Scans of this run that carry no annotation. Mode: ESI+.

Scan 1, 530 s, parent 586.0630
117.0951 100.0; 389.2485 59.2; 175.1355 58.2; 447.2913 56.3; 115.0807 42.4; 582.7202 41.2; 177.1163 41.0; 133.0882 40.7; 233.1792 40.1; 505.3281 39.3; 87.0480 34.6; 563.3807 34.6; 99.0859 31.6; 331.2098 31.0; 319.1407 29.9; 108.0886 29.7; 566.7127 27.8; 137.1106 23.1; 89.0634 22.5; 103.0451 22.5; 294.1148 21.6; 567.0438 21.4

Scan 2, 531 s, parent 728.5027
117.0942 100.0; 175.1369 82.2; 108.0911 73.1; 157.1256 49.9; 389.2549 48.0; 233.1765 35.2; 447.2925 33.7; 115.0794 32.3; 87.0500 31.6; 621.4288 31.0; 186.1281 28.5; 99.0855 28.2; 699.4774 28.0; 137.1104 26.9; 674.4401 26.6; 371.2436 21.8; 563.3679 21.7; 81.0367 19.2; 674.1097 19.0; 505.3272 18.8; 166.1311 18.7; 313.2041 18.5

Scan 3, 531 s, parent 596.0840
117.0938 100.0; 389.2553 96.1; 447.2875 85.8; 175.1351 83.2; 393.2103 64.6; 567.3331 60.2; 133.0888 58.2; 563.3768 52.9; 505.3278 49.5; 115.0786 44.4; 593.3658 42.2; 593.7029 41.8; 509.2928 40.6; 233.1783 39.8; 89.0629 39.2; 371.2465 38.6; 177.1180 38.0; 157.1258 37.8; 99.0853 35.1; 313.1986 35.1; 581.3536 34.3; 331.2091 33.7

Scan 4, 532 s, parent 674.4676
670.9598 100.0; 671.4586 65.7; 672.4038 23.0; 133.0889 19.2; 671.9630 19.1; 641.4383 17.3; 614.7512 16.8; 615.0795 15.9; 117.0944 15.5; 672.7409 14.3; 115.0793 13.2; 175.1335 13.1; 99.0845 12.7; 157.1269 12.3; 672.4648 11.8; 87.0475 8.9; 177.1151 8.9; 671.1966 8.5; 233.1781 7.5; 670.4593 7.4; 672.0977 7.0; 671.7483 7.0

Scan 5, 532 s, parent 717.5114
117.0939 100.0; 389.2163 84.6; 157.1255 80.6; 659.4348 76.6; 175.1353 75.1; 115.0788 74.1; 563.3510 70.9; 87.0490 69.9; 659.1068 66.7; 659.7653 61.2; 658.7735 58.7; 447.2526 57.7; 714.4695 57.7; 660.1097 57.0; 99.0829 55.5; 505.2972 55.5; 108.0892 55.0; 679.4338 50.2; 621.3935 46.3; 371.2155 39.1; 186.1273 36.8; 715.4606 36.6

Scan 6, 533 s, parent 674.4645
670.9562 100.0; 671.4621 55.6; 614.7482 33.4; 117.0946 32.8; 672.7429 32.0; 133.0898 23.6; 671.9612 22.9; 672.4114 22.7; 615.0858 19.8; 175.1341 16.8; 115.0793 15.7; 87.0489 15.6; 615.4181 15.5; 99.0853 15.3; 619.7543 15.2; 447.2919 14.0; 671.7555 12.0; 173.1013 10.6; 672.6866 10.6; 672.1089 10.3; 157.1272 10.3; 177.1143 10.2

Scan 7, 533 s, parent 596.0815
117.0946 100.0; 389.2510 99.4; 447.2930 98.4; 175.1370 64.1; 505.3387 53.5; 393.2133 52.3; 313.2026 49.5; 99.0844 49.1; 133.0910 48.5; 349.1864 35.8; 89.0648 31.9; 429.2815 30.1; 563.3703 29.7; 115.0793 29.1; 87.0489 25.5; 233.1739 25.5; 331.2092 24.3; 594.3710 23.6; 506.3181 23.2; 567.3403 22.4; 451.2523 22.2; 581.3558 21.2

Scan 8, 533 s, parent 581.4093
117.0956 100.0; 299.1421 74.2; 175.1367 59.1; 523.3045 54.1; 447.2969 52.2; 115.0789 48.4; 389.2536 47.4; 505.3361 46.7; 563.3717 46.7; 407.2273 45.1; 87.0489 37.6; 133.0887 36.8; 349.1825 34.1; 108.0908 33.5; 99.0840 33.1; 177.1163 32.5; 331.2152 28.4; 465.2707 28.2; 371.2359 27.4; 579.3471 26.0; 377.1848 24.4; 59.0567 24.0

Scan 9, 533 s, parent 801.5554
117.0953 100.0; 175.1367 91.6; 233.1766 55.8; 157.1262 53.7; 115.0805 46.4; 99.0848 44.0; 186.1263 40.0; 447.2940 35.5; 108.0903 33.6; 505.3361 33.6; 87.0480 32.1; 137.1114 32.1; 651.3927 30.0; 593.3641 29.6; 389.2492 28.1; 744.8397 27.7; 103.0429 26.4; 621.4180 23.1; 563.3688 22.1; 504.3250 21.9; 133.0892 21.3; 767.4716 20.3

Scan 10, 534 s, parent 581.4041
299.1412 100.0; 117.0941 36.8; 389.2563 24.7; 407.2314 21.5; 99.0844 18.8; 175.1352 18.7; 447.2913 17.3; 465.2710 15.8; 313.1978 14.8; 505.3333 14.7; 133.0900 13.6; 157.1248 13.6; 115.0779 13.1; 523.3055 11.2; 563.3798 10.9; 349.1925 10.2; 79.0701 9.7; 305.1605 9.5; 157.1095 9.5; 506.3347 9.2; 108.0896 8.9; 233.1821 8.6

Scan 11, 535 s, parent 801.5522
117.0950 100.0; 115.0788 55.4; 157.1256 54.8; 108.0896 43.9; 389.2531 43.8; 175.1354 43.6; 233.1768 42.9; 447.2939 41.0; 99.0849 39.2; 621.4279 34.6; 87.0469 27.2; 186.1275 26.1; 709.4360 25.8; 361.1916 24.1; 745.5180 23.6; 744.8370 22.4; 438.2909 21.8; 533.3444 20.4; 157.1055 19.7; 505.3290 19.6; 563.3724 19.3; 419.2277 19.0

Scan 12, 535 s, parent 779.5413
175.1362 100.0; 117.0949 90.9; 108.0899 81.7; 157.1240 70.1; 87.0485 62.3; 233.1768 61.4; 776.4986 36.1; 447.2951 35.1; 505.3364 34.5; 563.3757 32.8; 99.0844 31.7; 115.0796 28.8; 137.1110 28.2; 186.1285 27.7; 776.7686 25.6; 777.0225 24.4; 722.4810 23.4; 291.2194 22.3; 166.1316 20.3; 722.1508 20.3; 389.2562 19.9; 433.2539 19.9

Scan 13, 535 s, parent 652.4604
649.7496 100.0; 649.4165 93.7; 650.0874 62.7; 650.4194 30.8; 117.0946 11.6; 133.0911 10.3; 650.7502 9.3; 175.1348 7.6; 648.9377 6.6; 115.0801 6.5; 87.0487 6.5; 650.6691 5.3; 233.1753 5.3; 650.9128 4.7; 144.0808 4.5; 157.1261 4.4; 89.0646 4.3; 447.2824 3.8; 313.2017 3.8; 389.2493 3.6; 177.1152 3.4; 99.0860 3.4

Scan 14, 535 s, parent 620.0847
540.0087 100.0; 558.0175 47.2; 117.0947 37.0; 477.9922 31.4; 115.0796 25.2; 455.9888 22.2; 175.1368 20.2; 157.1254 20.0; 393.9724 19.0; 389.2571 18.6; 133.0894 16.7; 413.9765 15.9; 617.0677 14.6; 475.9918 14.1; 233.1764 12.9; 463.2881 12.0; 99.0829 11.9; 103.0447 10.3; 147.0694 10.3; 447.3010 10.3; 505.3296 9.9; 561.3596 9.9

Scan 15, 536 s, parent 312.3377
88.0807 100.0; 121.0320 17.0; 310.3133 16.6; 89.0828 13.5; 151.0450 8.6; 184.8893 8.4

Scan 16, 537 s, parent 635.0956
117.0949 100.0; 175.1354 76.8; 133.0894 65.5; 389.2505 59.2; 447.2936 57.5; 115.0795 54.0; 89.0633 48.5; 87.0471 45.6; 505.3333 31.9; 233.1794 31.5; 157.1277 28.5; 563.3754 27.5; 633.4062 25.4; 99.0852 23.8; 361.2232 22.3; 523.3194 20.7; 632.3953 20.4; 418.2606 20.1; 429.2820 20.0; 491.2946 19.8; 463.2805 19.7; 421.2441 19.2

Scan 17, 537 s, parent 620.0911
540.0054 100.0; 117.0948 39.5; 477.9938 31.7; 558.0106 26.9; 115.0795 24.4; 133.0896 23.9; 157.1244 22.8; 175.1368 22.8; 475.9943 20.5; 389.2577 19.3; 447.2945 19.3; 455.9893 16.8; 616.7303 16.8; 99.0838 15.5; 108.0894 15.0; 541.0052 14.1; 415.9741 13.2; 89.0649 13.1; 393.9745 12.9; 505.3334 12.5; 103.0424 12.4; 233.1748 12.3

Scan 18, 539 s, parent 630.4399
628.6525 100.0; 628.4000 95.9; 117.0944 88.4; 447.2935 62.4; 389.2499 57.7; 133.0900 56.3; 505.3348 56.3; 628.9030 54.1; 87.0486 53.5; 175.1363 52.3; 233.1779 51.2; 157.1262 46.2; 553.3248 42.3; 627.4569 41.8; 627.3926 37.8; 437.2366 36.2; 393.2090 35.5; 611.3727 35.4; 627.7258 32.7; 628.0672 32.4; 99.0852 31.5; 177.1165 29.9

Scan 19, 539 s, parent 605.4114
447.2943 100.0; 389.2475 86.6; 117.0938 83.9; 175.1367 77.2; 99.0841 64.8; 157.1254 63.6; 233.1774 52.0; 133.0905 46.8; 115.0791 44.6; 313.1991 44.6; 461.2827 43.6; 177.1144 36.4; 503.3179 36.4; 505.3355 31.2; 374.2240 30.9; 435.2249 30.7; 603.3616 29.2; 603.4218 28.7; 331.2112 27.0; 363.1580 27.0; 377.1805 27.0; 255.1602 26.2

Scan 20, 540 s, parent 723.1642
721.4899 100.0; 117.0949 51.7; 175.1358 30.9; 720.4793 24.6; 99.0844 24.4; 87.0491 22.4; 133.0901 21.0; 663.4435 17.6; 233.1798 16.9; 157.1268 16.8; 720.9847 16.6; 115.0785 15.0; 144.0811 14.9; 663.7721 13.9; 177.1169 12.8; 108.0887 12.1; 664.1141 11.5; 137.1106 11.0; 89.0619 9.3; 669.0963 9.0; 668.4601 9.0; 637.4101 8.5

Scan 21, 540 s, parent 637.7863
635.0753 100.0; 634.7422 98.4; 635.4102 65.9; 117.0943 53.7; 389.2531 35.2; 447.2935 32.4; 635.7455 31.4; 175.1380 27.8; 563.3776 23.1; 505.3361 23.1; 433.2676 22.2; 99.0877 18.1; 157.1251 17.9; 233.1785 17.7; 611.3620 17.7; 634.4089 15.8; 313.1978 15.4; 578.3672 14.8; 87.0487 14.8; 133.0890 14.6; 371.2417 14.5; 144.0826 13.5

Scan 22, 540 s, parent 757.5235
117.0949 100.0; 175.1352 67.9; 115.0782 37.2; 233.1800 34.4; 447.2958 33.5; 157.1258 28.4; 447.2587 24.2; 157.1093 23.3; 728.5031 22.5; 186.1276 22.1; 737.4838 22.0; 389.2534 20.0; 132.1058 19.9; 108.0893 19.3; 621.3894 19.3; 728.9990 17.2; 87.0487 16.6; 331.2144 16.6; 708.1307 15.9; 505.2994 15.4; 99.0838 15.3; 738.4758 14.9

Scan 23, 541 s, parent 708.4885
706.9731 100.0; 706.4711 85.7; 670.4597 23.0; 670.9555 18.8; 133.0885 18.3; 117.0955 17.0; 177.1167 16.6; 115.0787 15.5; 649.1082 14.8; 705.4507 14.2; 87.0497 13.9; 99.0849 13.1; 175.1354 11.9; 654.1053 10.6; 648.7728 9.9; 625.3800 9.7; 157.1250 9.7; 89.0648 8.6; 649.4351 8.6; 653.4396 8.4; 706.7594 8.0; 705.7850 7.9

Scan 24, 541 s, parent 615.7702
357.0694 100.0; 117.0940 81.9; 175.1372 69.9; 393.2133 61.6; 356.0728 54.2; 447.2964 52.2; 99.0839 42.6; 133.0897 40.8; 389.2473 40.4; 355.0797 39.4; 509.2910 38.2; 358.0715 35.7; 177.1149 33.9; 373.0994 32.1; 563.3740 31.5; 331.2067 30.1; 87.0485 30.0; 233.1761 29.8; 115.0799 29.4; 286.0110 29.3; 613.3898 28.7; 223.0648 27.3

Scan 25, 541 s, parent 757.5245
117.0939 100.0; 175.1372 80.5; 233.1780 48.2; 389.2568 44.0; 505.3351 42.1; 728.5013 35.1; 679.4580 33.1; 708.1375 33.0; 708.4579 31.4; 563.3679 30.2; 708.8002 27.9; 215.1480 26.7; 535.3494 26.1; 157.1097 25.2; 477.3088 24.3; 737.4850 24.3; 447.2899 23.7; 755.4884 23.7; 115.0780 23.0; 389.2165 22.3; 697.8066 21.3; 754.5002 21.0

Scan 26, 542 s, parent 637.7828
635.1495 100.0; 636.1512 45.8; 635.0779 31.3; 634.1517 28.9; 634.7358 26.2; 635.4080 26.0; 117.0955 23.5; 505.3390 20.7; 447.2932 16.8; 175.1357 15.7; 389.2528 12.7; 99.0845 12.0; 313.1998 11.1; 437.2338 10.8; 87.0492 9.3; 621.4274 8.8; 115.0796 8.3; 233.1769 8.3; 157.1262 8.2; 563.3738 8.2; 462.2820 8.0; 635.7461 7.7

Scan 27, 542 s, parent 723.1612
721.4897 100.0; 117.0943 96.2; 175.1367 82.1; 663.7770 61.9; 157.1261 55.1; 663.4456 52.1; 108.0909 39.8; 664.1160 35.0; 720.4817 34.5; 115.0808 34.0; 233.1785 31.0; 668.7830 27.8; 720.9913 26.4; 721.1112 25.5; 99.0843 25.0; 87.0479 23.2; 133.0903 23.2; 563.3771 20.9; 708.4637 19.5; 89.0630 18.9; 477.3068 18.9; 144.0806 18.5

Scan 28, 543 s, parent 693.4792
691.1031 100.0; 133.0884 99.8; 634.0940 94.5; 117.0935 82.0; 634.4247 78.5; 634.7598 60.5; 115.0796 59.7; 89.0646 55.7; 175.1351 54.6; 690.7680 51.4; 691.4501 51.2; 157.1234 50.6; 87.0488 49.4; 166.0962 49.4; 691.7677 46.5; 391.2321 44.1; 99.0845 43.9; 447.2914 43.1; 177.1156 41.3; 349.1862 39.5; 319.1731 39.1; 393.2148 38.5

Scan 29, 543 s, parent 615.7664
357.0717 100.0; 117.0955 94.7; 389.2572 71.3; 356.0738 66.6; 355.0741 63.3; 447.2912 61.1; 505.3254 58.2; 175.1383 54.8; 287.0114 50.2; 393.2102 46.9; 133.0905 43.2; 223.0664 43.2; 313.2036 40.4; 59.0561 39.8; 563.3754 37.9; 115.0791 37.0; 451.2532 36.4; 233.1778 36.0; 99.0820 35.3; 567.3392 33.6; 371.2448 33.3; 358.0746 33.1

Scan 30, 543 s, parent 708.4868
706.9694 100.0; 706.4690 79.6; 117.0947 55.0; 649.1061 51.1; 648.7666 43.7; 175.1361 33.2; 133.0902 30.7; 649.4423 22.6; 99.0832 20.8; 653.4387 20.8; 177.1155 20.4; 654.4310 20.1; 115.0795 18.8; 89.0635 17.7; 166.0944 17.4; 87.0483 16.8; 693.4403 16.1; 706.7687 15.5; 705.4479 15.0; 654.1046 14.4; 108.0892 13.2; 623.4056 12.2

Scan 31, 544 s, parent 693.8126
117.0950 100.0; 634.0977 84.1; 99.0855 81.7; 175.1374 65.5; 133.0903 64.3; 634.4284 60.3; 89.0647 55.6; 447.2875 49.8; 563.3743 46.8; 115.0791 40.2; 690.7651 39.0; 691.4399 37.0; 233.1785 36.7; 692.0971 36.5; 87.0489 35.3; 177.1179 32.7; 691.1060 32.5; 505.3267 32.1; 151.0890 30.4; 313.1986 27.1; 634.7620 26.4; 419.2649 26.2

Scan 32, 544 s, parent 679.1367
117.0955 100.0; 676.4291 55.9; 133.0892 49.8; 175.1373 46.7; 99.0850 46.0; 677.4374 41.7; 676.0886 40.8; 144.0808 39.9; 677.0794 38.4; 619.4254 34.4; 389.2539 33.6; 676.7648 33.6; 447.2917 31.6; 87.0479 31.5; 115.0803 29.9; 233.1786 29.7; 676.7060 28.5; 621.4193 26.8; 676.1954 26.6; 391.2363 25.7; 505.3403 25.7; 177.1166 25.3

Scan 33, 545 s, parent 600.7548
117.0960 100.0; 447.2923 79.2; 87.0476 71.6; 389.2493 68.9; 115.0794 64.7; 175.1373 61.6; 505.3422 52.4; 563.3804 52.2; 157.1270 47.8; 349.1860 45.4; 523.3185 43.5; 465.2692 38.6; 595.3802 35.7; 233.1761 33.4; 483.3119 33.0; 177.1156 31.6; 144.0811 31.1; 313.1977 30.3; 407.2307 30.3; 506.3383 29.9; 598.3950 29.1; 81.0738 27.0

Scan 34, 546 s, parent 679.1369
676.4354 100.0; 175.1362 98.5; 117.0950 95.4; 115.0802 75.3; 133.0889 67.1; 177.1160 58.6; 99.0854 57.5; 677.0732 52.0; 505.3421 46.7; 676.1865 45.3; 676.0869 44.0; 157.1262 43.8; 233.1773 41.2; 447.2867 40.6; 108.0897 39.5; 677.4098 37.0; 677.4446 35.8; 563.3741 33.6; 371.2455 31.9; 624.4284 31.7; 87.0487 30.9; 641.3828 30.4

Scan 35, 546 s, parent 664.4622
117.0945 100.0; 175.1353 67.9; 661.4155 63.8; 99.0839 52.6; 661.7543 50.7; 133.0903 45.6; 157.1263 42.5; 469.2732 41.2; 447.2890 40.6; 662.0878 40.2; 87.0474 38.2; 505.3322 38.2; 115.0790 37.2; 389.2473 36.0; 609.4154 35.6; 177.1152 33.9; 662.4423 30.5; 233.1750 28.3; 89.0641 25.5; 437.2421 25.5; 653.4044 25.4; 477.3027 25.1

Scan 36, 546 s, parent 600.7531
175.1373 100.0; 117.0949 96.1; 447.2965 75.4; 157.1278 64.6; 87.0483 64.3; 505.3395 64.1; 331.2100 57.4; 389.2479 49.2; 133.0887 40.6; 108.0892 38.4; 349.1833 37.0; 448.2950 36.5; 465.2749 35.3; 89.0646 35.1; 453.2837 34.8; 598.3956 34.8; 233.1781 34.0; 425.2625 33.7; 103.0445 30.4; 115.0786 29.8; 598.9039 28.2; 255.1568 26.5

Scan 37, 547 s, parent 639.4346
117.0949 100.0; 175.1364 60.7; 115.0807 60.2; 108.0898 55.1; 447.2964 53.7; 133.0898 51.2; 505.3357 45.9; 99.0854 40.8; 87.0485 40.1; 157.1268 40.1; 233.1780 39.4; 637.4268 38.6; 637.9320 36.9; 389.2562 36.2; 637.6859 35.1; 636.4249 30.2; 331.2104 28.8; 621.4136 28.1; 319.1751 21.8; 371.2439 21.5; 137.1105 21.0; 177.1147 19.9

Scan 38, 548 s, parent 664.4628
117.0953 100.0; 133.0882 77.1; 661.7548 62.4; 609.4134 51.5; 447.2922 51.2; 233.1781 50.4; 175.1367 49.0; 115.0787 46.9; 389.2493 46.9; 609.7487 44.8; 661.4362 42.6; 99.0841 40.9; 157.1279 40.6; 662.4229 37.9; 177.1141 36.3; 662.0838 36.1; 563.3741 30.9; 89.0642 29.6; 505.3226 29.4; 662.7598 29.4; 491.3208 29.1; 108.0894 28.8

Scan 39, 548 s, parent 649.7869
117.0950 100.0; 646.7336 75.4; 175.1356 69.3; 87.0486 65.6; 647.4131 64.7; 115.0788 60.3; 447.2955 59.3; 133.0905 49.3; 99.0844 48.7; 157.1258 43.8; 233.1788 43.4; 647.7393 43.1; 89.0624 38.9; 144.0805 38.6; 389.2479 36.3; 505.3295 36.0; 647.0779 35.4; 391.2338 35.1; 313.2000 33.2; 108.0901 32.9; 361.2210 31.2; 177.1163 30.9

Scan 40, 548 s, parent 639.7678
117.0956 100.0; 133.0893 78.3; 175.1354 62.0; 447.2911 57.7; 157.1264 53.2; 637.9335 52.9; 505.3390 50.5; 115.0780 46.7; 87.0480 44.5; 89.0644 35.9; 637.4300 33.0; 157.1081 32.2; 313.2008 30.7; 177.1158 29.2; 483.3065 29.0; 99.0850 28.3; 389.2466 28.2; 638.1815 27.7; 233.1772 27.2; 519.3375 27.1; 108.0894 25.7; 424.2662 25.7

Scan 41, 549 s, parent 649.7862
175.1357 100.0; 117.0954 94.3; 133.0906 65.8; 157.1264 61.4; 505.3353 56.8; 99.0846 54.9; 646.7411 52.1; 447.2930 51.2; 89.0653 49.4; 647.0728 49.3; 233.1787 47.2; 647.7455 45.7; 87.0490 45.5; 647.4219 43.9; 115.0794 43.3; 177.1135 39.0; 389.2472 34.2; 563.3793 33.5; 437.2386 33.2; 305.1592 33.1; 553.3204 30.6; 648.0704 29.1

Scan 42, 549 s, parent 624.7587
622.0301 100.0; 623.0347 18.2; 540.0042 10.2; 117.0942 4.4; 175.1361 4.2; 477.9907 3.9; 355.0736 3.5; 621.4152 3.4; 558.0133 3.4; 475.9917 3.3; 133.0899 3.2; 505.3305 2.6; 455.9890 2.1; 389.2575 2.1; 447.2919 2.0; 351.9630 2.0

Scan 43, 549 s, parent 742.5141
175.1371 100.0; 117.0954 98.8; 447.2917 75.5; 505.3309 65.5; 688.4532 63.0; 99.0835 62.9; 133.0902 61.5; 177.1163 55.7; 233.1786 55.7; 683.1339 50.8; 389.2508 49.8; 739.4781 48.0; 688.1188 44.1; 409.2657 43.9; 740.4888 43.8; 563.3738 43.3; 115.0782 42.7; 621.4177 41.9; 186.1281 41.7; 87.0483 41.6; 682.7889 41.1; 157.1250 40.8

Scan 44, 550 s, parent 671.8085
669.0981 100.0; 668.7619 96.1; 117.0955 66.6; 669.4327 58.6; 389.2504 42.0; 447.2933 38.5; 175.1367 36.4; 610.0806 36.4; 505.3358 36.1; 669.7715 34.2; 649.7607 29.6; 649.4277 24.4; 115.0788 24.3; 157.1260 23.9; 133.0909 21.9; 609.7536 20.3; 650.1049 20.1; 621.4199 19.6; 563.3790 18.5; 89.0639 16.1; 99.0839 16.0; 397.2325 15.9

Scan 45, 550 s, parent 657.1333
654.0884 100.0; 654.4223 91.9; 654.7593 58.7; 117.0950 33.7; 655.0919 27.3; 389.2530 26.6; 175.1367 25.3; 447.2948 23.8; 654.1734 22.8; 655.4345 17.8; 133.0905 17.5; 505.3355 16.5; 635.0848 15.8; 87.0495 15.3; 99.0848 15.1; 491.3029 14.7; 563.3770 14.7; 635.4176 14.2; 433.2635 13.6; 108.0895 13.1; 177.1172 11.9; 654.6708 11.2

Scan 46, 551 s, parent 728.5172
117.0953 100.0; 175.1367 99.1; 726.7958 77.7; 447.2935 77.1; 679.4629 72.8; 621.4187 65.6; 389.2542 62.6; 108.0902 60.5; 115.0796 60.0; 563.3760 53.7; 505.3358 53.6; 99.0845 50.3; 233.1774 49.5; 673.7682 48.2; 133.0887 47.7; 87.0486 47.4; 673.1219 45.3; 157.1256 41.6; 668.4453 39.0; 157.1064 36.4; 186.1291 33.9; 89.0631 32.6

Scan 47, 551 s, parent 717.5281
447.2942 100.0; 117.0954 94.9; 175.1365 84.0; 389.2539 84.0; 713.8068 79.6; 505.3352 68.9; 621.4238 59.8; 563.3769 56.9; 664.4403 46.5; 233.1776 45.3; 331.2103 40.9; 679.4587 40.3; 115.0780 35.3; 714.1377 32.8; 133.0904 29.8; 664.1038 27.6; 157.1063 26.9; 564.3797 26.1; 157.1253 25.9; 313.2014 25.9; 448.3039 23.2; 714.4740 23.0

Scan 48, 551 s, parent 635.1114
632.4065 100.0; 632.1610 86.4; 117.0953 68.5; 631.9057 49.4; 175.1357 48.3; 632.6645 41.2; 115.0801 40.2; 133.0894 36.0; 393.2112 36.0; 157.1242 32.2; 633.1559 32.0; 87.0496 30.7; 108.0896 25.3; 99.0855 24.5; 389.2523 23.9; 447.2892 23.4; 505.3352 22.8; 632.9125 21.7; 177.1163 19.8; 625.3795 18.9; 633.0676 18.7; 632.0651 18.4

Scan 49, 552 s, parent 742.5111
117.0953 100.0; 683.1287 89.7; 682.7863 61.8; 175.1361 59.4; 438.2896 57.8; 133.0893 51.1; 115.0783 45.8; 157.1265 44.3; 87.0479 42.9; 447.2939 42.8; 177.1172 42.4; 679.4665 41.5; 737.5004 40.6; 505.3333 38.6; 688.4567 38.1; 563.3777 34.6; 740.5063 33.2; 99.0844 33.1; 186.1284 32.9; 389.2494 30.9; 683.4583 30.6; 467.3208 29.2

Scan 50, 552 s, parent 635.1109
632.1580 100.0; 117.0945 77.8; 632.4084 73.3; 631.9098 70.2; 175.1366 51.9; 389.2511 46.6; 633.1496 38.1; 447.2947 37.0; 89.0648 36.5; 133.0890 34.5; 625.3801 34.0; 632.6536 33.1; 505.3344 31.0; 87.0491 29.3; 563.3759 29.2; 157.1260 28.4; 99.0839 26.8; 393.2115 24.9; 632.9110 21.9; 633.4358 21.4; 451.2546 21.0; 233.1767 20.7

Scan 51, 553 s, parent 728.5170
117.0950 100.0; 726.7954 77.0; 668.1185 69.7; 175.1359 62.9; 447.2942 53.4; 389.2492 51.1; 505.3365 47.7; 233.1780 44.8; 157.1248 43.2; 115.0784 39.7; 679.4607 37.2; 99.0838 33.8; 668.4511 32.6; 668.7875 32.0; 563.3709 30.4; 108.0905 29.2; 673.7697 29.0; 133.0901 28.1; 621.4177 27.6; 87.0492 25.7; 89.0639 22.1; 725.4625 22.1

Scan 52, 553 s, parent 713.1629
117.0948 100.0; 175.1368 68.3; 177.1163 64.8; 389.2519 63.8; 115.0795 59.2; 447.2926 50.1; 133.0914 49.6; 658.7623 47.5; 710.4573 47.2; 653.4390 47.0; 157.1278 45.9; 144.0819 45.2; 505.3307 43.5; 659.0994 42.0; 710.1139 41.7; 99.0865 39.5; 89.0630 38.1; 654.1032 38.0; 711.4480 37.5; 313.2013 36.9; 87.0490 35.5; 233.1778 30.8

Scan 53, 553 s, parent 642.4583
639.4133 100.0; 639.7496 77.7; 117.0955 71.7; 640.0833 68.7; 640.4203 39.2; 447.2937 37.9; 175.1359 35.8; 505.3396 34.4; 389.2559 32.1; 115.0778 32.0; 99.0857 29.0; 133.0909 28.2; 621.4150 26.0; 620.4143 24.1; 331.2110 23.4; 157.1075 22.7; 498.3111 22.6; 563.3787 22.4; 89.0649 20.4; 393.2137 20.1; 87.0500 19.0; 567.3380 18.2

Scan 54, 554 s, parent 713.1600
117.0952 100.0; 157.1259 84.7; 175.1382 75.0; 133.0887 71.7; 658.7705 68.6; 710.4528 67.8; 653.7764 59.3; 447.2939 53.8; 87.0503 52.1; 89.0635 49.9; 653.4401 49.5; 115.0788 49.3; 711.4534 49.2; 144.0811 43.6; 389.2549 43.0; 659.0956 42.9; 177.1163 40.7; 710.1144 40.4; 99.0862 38.6; 108.0901 37.7; 658.4471 37.4; 659.4434 37.4

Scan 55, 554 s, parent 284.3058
266.2867 100.0; 84.0846 78.2; 70.0700 58.7; 98.1034 31.8; 83.0914 30.3

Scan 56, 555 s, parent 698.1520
696.2208 100.0; 696.4709 66.3; 695.9663 42.0; 695.7731 35.9; 117.0951 34.8; 695.4467 34.4; 696.1115 32.0; 133.0897 27.9; 99.0848 27.6; 175.1366 26.8; 695.7300 22.2; 177.1131 21.1; 157.1250 20.0; 115.0794 18.5; 681.4492 18.3; 87.0490 18.3; 447.2924 17.0; 233.1801 14.9; 644.0868 14.6; 89.0642 14.4; 639.3937 13.7; 638.7660 13.6

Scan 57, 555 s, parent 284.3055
266.2907 100.0; 84.0845 58.6; 97.1054 47.7; 70.0711 45.6; 83.0911 33.5; 98.0999 29.3; 85.1060 24.4; 267.2910 21.6

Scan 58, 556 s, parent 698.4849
696.2193 100.0; 696.4715 67.2; 695.9692 59.7; 696.7247 45.8; 117.0945 37.5; 695.4446 30.3; 87.0478 28.0; 133.0902 27.2; 89.0639 22.0; 644.4222 21.0; 696.9755 20.3; 115.0785 17.9; 175.1383 17.7; 695.7783 16.9; 157.1265 16.2; 643.7686 14.6; 447.2910 14.5; 144.0816 13.9; 507.3191 13.7; 389.2522 13.5; 99.0840 13.3; 696.1101 13.0

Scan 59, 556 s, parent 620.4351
540.0075 100.0; 117.0958 65.0; 389.2531 50.9; 558.0184 42.0; 447.2925 41.9; 175.1362 39.2; 505.3362 35.3; 477.9911 34.5; 87.0497 33.9; 393.9719 29.4; 133.0910 29.1; 115.0791 28.5; 99.0843 27.9; 157.1263 27.1; 455.9889 24.4; 595.3680 23.1; 475.9953 23.0; 465.2684 21.9; 108.0894 21.1; 541.3484 20.3; 415.9766 20.2; 523.3116 19.6

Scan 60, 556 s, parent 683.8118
117.0946 100.0; 133.0898 66.8; 681.4343 54.8; 157.1266 52.8; 680.7709 50.3; 681.1028 49.2; 629.0966 47.2; 628.7638 45.1; 115.0790 39.6; 87.0484 38.1; 447.2883 36.6; 99.0855 35.8; 682.0853 35.0; 233.1782 34.6; 177.1163 32.7; 681.7111 32.0; 108.0897 29.2; 175.1369 28.7; 629.4075 25.5; 609.3820 24.3; 144.0815 23.7; 449.2770 22.0

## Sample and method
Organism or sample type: Mus musculus
Acquired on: impact
Health: healthy
Extract: 50% methanol
Material: feces
Infection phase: post
Treatment: uninfected control
Latitude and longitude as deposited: 32.84 N, 117.26 W
Time: day 7 post-infection
Method: LC-MS C18 positive ESI, maXis Impact
Keywords: Chagas, fecal, Trypanosoma cruzi
Accession: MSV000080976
